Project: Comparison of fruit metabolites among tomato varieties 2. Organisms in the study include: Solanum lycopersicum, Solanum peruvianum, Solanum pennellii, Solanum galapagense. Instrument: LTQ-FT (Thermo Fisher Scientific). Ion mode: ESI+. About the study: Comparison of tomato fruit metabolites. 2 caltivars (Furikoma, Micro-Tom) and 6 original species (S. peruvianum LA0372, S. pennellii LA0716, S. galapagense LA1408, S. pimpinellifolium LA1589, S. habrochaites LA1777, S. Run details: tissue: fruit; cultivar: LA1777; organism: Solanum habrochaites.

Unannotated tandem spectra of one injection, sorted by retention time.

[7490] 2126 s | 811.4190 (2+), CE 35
(666.256,10) (680.377,49) (722.827,9) (728.044,6) (736.897,100) (737.880,4) (788.481,20) (794.021,7) (1066.456,7) (1164.529,6) (1165.532,16) (1166.484,4) (1222.642,6)

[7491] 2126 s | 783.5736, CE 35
(260.902,8) (284.227,13) (443.858,12) (499.864,5) (502.543,100) (503.492,83) (520.696,56) (521.434,43) (522.322,8) (523.475,10) (533.351,11) (547.110,18) (572.234,37) (599.485,48) (600.464,56) (602.553,5) (642.041,6) (670.096,16) (678.082,44) (679.509,7) (697.300,23) (737.151,18)

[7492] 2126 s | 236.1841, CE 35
(86.061,100) (87.078,58)

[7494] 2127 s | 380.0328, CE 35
(311.913,100)

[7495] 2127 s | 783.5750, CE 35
(482.958,20) (502.461,100) (503.474,60) (505.116,5) (509.352,11) (516.697,11) (520.460,19) (521.306,48) (522.474,6) (541.479,8) (598.730,16) (600.300,8) (645.495,8) (662.031,16) (685.396,5) (695.547,19) (726.808,4) (749.429,7) (751.902,76) (756.441,5) (765.332,29)

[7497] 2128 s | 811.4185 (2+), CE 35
(666.180,16) (666.976,5) (671.431,4) (680.403,68) (681.470,5) (723.304,14) (727.920,5) (728.605,5) (736.792,100) (737.403,27) (738.018,6) (788.428,18) (793.979,11) (995.442,5) (1065.426,4) (1066.541,8) (1164.518,9) (1165.550,23) (1166.463,9) (1222.493,12)

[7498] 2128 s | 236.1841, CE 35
(86.074,100) (87.069,60)

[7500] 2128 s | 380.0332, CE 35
(311.967,100)

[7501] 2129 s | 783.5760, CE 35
(353.141,7) (422.162,54) (495.103,16) (501.531,16) (502.385,100) (503.447,76) (509.488,13) (520.396,90) (521.259,39) (522.509,22) (583.325,7) (584.870,10) (591.325,5) (599.462,20) (600.793,8) (609.391,13) (642.720,28) (685.453,10) (699.008,52) (723.458,5) (724.733,13) (725.365,16) (743.069,54) (751.029,22) (765.232,31)

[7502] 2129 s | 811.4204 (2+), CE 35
(666.163,12) (667.067,4) (679.803,11) (680.520,62) (722.805,16) (723.469,4) (728.005,4) (736.801,100) (737.488,35) (788.384,21) (793.624,10) (995.487,5) (1066.461,8) (1164.517,9) (1165.523,18) (1166.457,7) (1222.546,7)

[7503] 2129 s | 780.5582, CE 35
(317.095,10) (326.265,6) (362.169,8) (381.421,17) (394.197,6) (492.335,9) (493.274,11) (500.286,50) (502.179,58) (503.538,12) (513.561,12) (518.204,51) (520.159,100) (520.798,5) (527.442,19) (576.428,12) (601.649,14) (639.120,11) (670.432,12) (680.120,5) (682.363,14) (683.537,16) (694.385,7) (697.842,33) (720.500,12) (721.599,15) (745.575,6) (746.506,11) (752.380,10) (762.299,14) (763.869,35)

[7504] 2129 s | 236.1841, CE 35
(86.064,100) (87.099,55)

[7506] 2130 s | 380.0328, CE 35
(311.895,100)

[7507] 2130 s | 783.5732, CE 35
(283.228,31) (320.262,16) (501.138,19) (502.253,58) (503.248,62) (520.454,100) (521.192,12) (558.798,15) (587.529,33) (598.432,14) (600.173,24) (602.663,10) (619.553,16) (645.039,14) (651.784,6) (694.298,16) (697.327,36) (723.617,20) (730.261,28) (736.387,11) (747.120,20) (751.543,10) (770.615,15)

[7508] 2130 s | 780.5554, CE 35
(247.084,47) (441.331,18) (448.711,52) (451.453,9) (469.193,26) (492.362,16) (500.283,61) (502.473,100) (512.099,38) (518.456,100) (520.234,30) (530.138,20) (548.293,82) (554.446,17) (561.081,12) (597.276,15) (599.040,18) (599.921,10) (617.191,38) (628.491,43) (632.385,36) (679.569,23) (697.409,70) (698.485,15) (715.833,19) (721.400,48) (748.541,7) (762.118,39) (762.788,15) (763.451,20)

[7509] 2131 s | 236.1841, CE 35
(86.096,100) (87.097,60)

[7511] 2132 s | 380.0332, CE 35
(311.941,100)

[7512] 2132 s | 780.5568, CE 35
(309.026,17) (320.132,9) (425.434,13) (456.500,8) (466.044,12) (468.220,12) (491.476,11) (492.488,11) (495.152,10) (500.258,44) (501.781,16) (502.394,87) (508.496,11) (512.442,11) (518.619,51) (520.318,100) (540.131,21) (548.238,10) (549.100,11) (550.425,31) (551.577,6) (594.556,14) (597.609,51) (638.430,13) (670.448,9) (680.220,10) (685.362,14) (697.426,56) (706.252,18) (711.411,16) (725.175,8) (748.085,11) (760.080,17) (761.160,23) (762.496,30) (764.392,26)

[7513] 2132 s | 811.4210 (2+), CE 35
(666.233,14) (666.991,4) (680.262,49) (681.059,12) (722.963,19) (728.454,4) (736.323,18) (736.992,100) (788.271,16) (788.984,6) (794.086,8) (1065.401,4) (1066.433,7) (1164.509,8) (1165.462,19) (1166.481,6) (1222.500,7)

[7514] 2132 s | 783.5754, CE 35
(313.897,13) (466.013,15) (502.587,54) (503.493,100) (521.255,39) (522.722,12) (538.247,11) (574.155,15) (599.980,51) (638.571,12) (685.257,5) (697.471,65) (727.174,14) (737.632,20) (743.587,46) (749.330,7)

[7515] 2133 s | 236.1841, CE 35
(86.097,100) (87.105,58)

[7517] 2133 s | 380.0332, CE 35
(311.925,100)

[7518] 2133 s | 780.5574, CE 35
(394.280,24) (424.413,7) (436.104,18) (446.322,11) (473.131,15) (499.192,8) (500.474,100) (502.310,29) (518.328,58) (520.744,41) (551.189,15) (568.307,8) (582.521,24) (597.489,14) (617.905,10) (694.405,8) (697.361,32) (698.486,6) (762.386,22) (763.368,26)

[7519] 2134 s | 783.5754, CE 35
(313.253,11) (407.345,21) (411.232,6) (413.290,6) (502.381,77) (503.386,100) (520.291,19) (521.451,24) (522.563,13) (523.304,10) (544.051,5) (599.041,10) (600.359,8) (642.396,8) (698.750,5) (701.066,28) (710.121,46) (750.965,7) (765.300,7)

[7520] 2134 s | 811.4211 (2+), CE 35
(666.232,17) (679.801,9) (680.478,53) (722.831,11) (723.550,6) (736.752,100) (737.602,41) (788.470,23) (793.642,13) (1065.382,5) (1066.406,7) (1164.663,10) (1165.559,18) (1166.494,8) (1221.691,4) (1222.554,9)

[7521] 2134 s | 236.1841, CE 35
(86.081,100) (87.067,59)

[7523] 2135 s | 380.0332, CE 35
(311.983,100)

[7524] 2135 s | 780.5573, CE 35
(379.197,17) (405.782,13) (459.083,16) (470.328,11) (486.487,10) (492.360,14) (493.250,13) (494.936,12) (497.427,5) (500.504,100) (502.347,20) (518.130,56) (518.741,25) (520.167,50) (536.436,15) (547.939,37) (551.238,19) (552.349,15) (554.239,10) (555.322,25) (564.617,7) (571.364,5) (572.178,10) (597.693,23) (652.314,21) (668.341,18) (681.722,7) (685.450,6) (688.259,19) (697.365,91) (720.948,13) (730.425,5) (748.231,8) (756.959,15) (761.638,51) (762.408,59)

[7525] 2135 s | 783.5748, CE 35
(380.748,16) (383.353,10) (498.604,16) (502.348,100) (503.368,60) (515.695,14) (520.358,15) (521.237,46) (522.391,5) (541.815,10) (562.204,5) (568.581,9) (599.445,12) (600.638,5) (619.356,12) (627.451,22) (685.443,16) (737.328,7) (765.286,15) (765.937,6)

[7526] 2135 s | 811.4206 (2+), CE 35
(666.257,9) (680.372,45) (722.793,11) (728.138,5) (736.903,100) (788.309,14) (788.997,5) (793.596,7) (1066.464,6) (1164.637,7) (1165.580,13) (1222.482,8)

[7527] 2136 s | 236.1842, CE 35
(86.081,100) (87.108,60)

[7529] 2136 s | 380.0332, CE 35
(311.963,100)

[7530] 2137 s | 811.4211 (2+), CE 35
(666.173,14) (680.207,54) (680.993,17) (722.807,15) (723.444,6) (728.008,8) (736.778,100) (737.463,32) (788.423,17) (789.133,9) (793.296,4) (794.014,7) (995.451,5) (1065.422,5) (1066.452,8) (1164.523,9) (1165.524,19) (1166.500,6) (1222.547,7)

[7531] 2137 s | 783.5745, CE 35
(502.169,100) (503.395,69) (520.496,72) (521.239,31) (522.057,5) (538.243,15) (558.877,58) (569.948,12) (600.511,6) (685.289,10) (693.425,34) (701.939,18) (708.970,18) (765.732,24)

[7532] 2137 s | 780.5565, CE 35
(231.986,6) (267.226,6) (284.290,12) (304.308,10) (393.430,11) (443.164,5) (471.561,6) (492.307,10) (500.453,95) (502.353,100) (503.274,10) (518.382,31) (520.751,8) (537.198,11) (552.338,21) (582.373,4) (618.567,15) (620.041,7) (645.164,8) (648.246,7) (682.842,11) (697.465,5) (698.264,6) (721.256,8) (750.631,10) (763.571,19)

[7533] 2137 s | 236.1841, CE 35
(86.082,100) (87.059,59)

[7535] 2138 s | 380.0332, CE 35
(311.909,100)

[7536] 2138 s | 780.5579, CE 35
(386.096,18) (490.477,11) (492.224,19) (495.554,10) (500.264,100) (502.445,93) (518.137,20) (520.173,94) (526.643,14) (536.500,24) (592.185,7) (597.546,7) (614.226,22) (617.926,21) (655.171,26) (662.160,7) (697.470,15) (701.828,26) (718.373,10) (744.169,18)

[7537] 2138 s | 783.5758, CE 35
(238.817,7) (283.290,4) (361.172,23) (376.262,5) (443.060,6) (450.455,4) (502.361,100) (503.534,10) (505.998,8) (520.359,58) (521.665,4) (540.224,9) (545.367,12) (547.275,8) (551.130,7) (599.542,7) (600.342,30) (621.185,17) (642.483,15) (643.317,5) (671.047,10) (712.529,4) (737.039,6) (750.938,11) (765.313,20)

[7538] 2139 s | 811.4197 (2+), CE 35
(666.222,10) (680.373,55) (722.956,18) (736.830,100) (737.532,26) (788.523,25) (793.587,11) (1066.527,7) (1164.472,6) (1165.520,15) (1222.577,10)
